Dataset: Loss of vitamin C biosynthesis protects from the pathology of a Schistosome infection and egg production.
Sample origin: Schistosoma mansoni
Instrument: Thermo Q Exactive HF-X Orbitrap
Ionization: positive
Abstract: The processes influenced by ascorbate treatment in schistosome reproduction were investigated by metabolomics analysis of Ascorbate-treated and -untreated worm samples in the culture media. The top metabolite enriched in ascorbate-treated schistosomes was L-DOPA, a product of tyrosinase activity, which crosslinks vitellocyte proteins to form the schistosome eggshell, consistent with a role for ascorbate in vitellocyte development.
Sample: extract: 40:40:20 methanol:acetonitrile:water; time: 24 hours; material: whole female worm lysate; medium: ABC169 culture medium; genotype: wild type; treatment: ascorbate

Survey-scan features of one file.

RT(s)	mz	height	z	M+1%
531	221.076	3.2e5	-	-
531	261.155	2.7e5	-	-
531	357.055	1.9e5	-	-
531	295.149	1.9e5	-	-
531	366.621	1.4e5	-	-
531	611.238	1.3e5	-	-
531	381.627	1.2e5	-	-
531	143.081	9.5e4	-	-
531	252.143	8.5e4	-	-
531	81.070	6.4e4	-	-
531	94.045	6.3e4	-	-
531	190.049	5.4e4	-	-
531	189.073	4.9e4	-	-
532	278.097	1.4e5	-	-
532	175.082	1.0e5	-	-
532	111.044	9.3e4	-	-
532	127.050	9.2e4	-	-
532	172.116	7.8e4	-	-
533	315.079	2.5e6	-	-
533	212.099	3.4e5	-	-
533	360.149	1.1e5	-	-
533	806.567	8.1e4	-	-
533	149.070	6.8e4	-	-
533	118.093	5.4e4	-	-
534	325.042	9.3e5	1	8
534	324.058	7.7e5	-	-
534	112.050	7.6e5	-	-
534	248.087	4.8e5	-	-
534	415.136	2.4e5	-	-
534	347.024	1.9e5	-	-
534	962.862	1.4e5	-	-
536	447.066	5.7e5	-	-
536	689.209	4.4e5	-	-
536	217.081	2.9e5	-	-
536	346.040	1.7e5	-	-
536	705.182	1.6e5	-	-
536	87.092	9.8e4	-	-
536	225.042	8.7e4	-	-
536	357.007	8.7e4	-	-
536	179.048	7.6e4	-	-
537	492.240	2.2e5	-	-
537	316.082	2.0e5	-	-
537	305.108	1.7e5	-	-
537	355.010	1.7e5	-	-
537	227.066	7.8e4	-	-
537	94.065	5.9e4	-	-
538	226.154	1.0e6	-	-
538	132.065	2.2e5	-	-
538	244.092	1.3e5	-	-
538	116.073	1.1e5	-	-
538	216.122	7.7e4	-	-
538	962.759	7.6e4	-	-
539	652.050	1.4e5	-	-
539	376.145	1.3e5	-	-
539	214.969	8.4e4	-	-
539	279.092	8.2e4	-	-
539	610.290	7.2e4	-	-
539	118.065	7.2e4	-	-
539	114.073	7.0e4	-	-
539	170.128	6.9e4	-	-
540	646.042	1.9e5	-	-
540	508.169	1.6e5	-	-
540	690.212	1.6e5	-	-
540	668.024	9.8e4	-	-
540	430.087	7.3e4	-	-
540	213.015	7.3e4	-	-
540	185.076	6.9e4	-	-
540	72.081	5.7e4	-	-
541	608.087	1.7e6	1	16
541	138.055	1.2e6	-	-
541	186.076	8.0e5	-	-
541	342.138	5.8e5	1	14
541	96.044	4.4e5	-	-
541	464.233	3.3e5	-	-
541	411.160	3.0e5	-	-
541	162.076	2.9e5	-	-
541	768.121	2.6e5	-	-
541	405.008	2.4e5	-	-
541	347.166	2.4e5	-	-
541	465.181	1.9e5	-	-
541	209.128	1.8e5	-	-
541	98.060	1.8e5	-	-
541	262.200	1.6e5	-	-
541	338.076	1.5e5	-	-
541	951.266	1.4e5	-	-
541	625.112	1.3e5	-	-
541	337.171	1.1e5	-	-
541	168.065	1.0e5	-	-
541	350.014	8.6e4	-	-
541	118.089	7.8e4	-	-
541	121.064	6.2e4	-	-
541	206.066	5.5e4	-	-
542	204.086	2.1e6	1	6
542	144.065	5.0e5	-	-
542	630.068	4.3e5	1	25
542	346.125	3.9e5	-	-
542	212.101	3.1e5	-	-
542	426.990	2.3e5	-	-
542	963.365	1.9e5	-	-
542	212.037	1.5e5	-	-
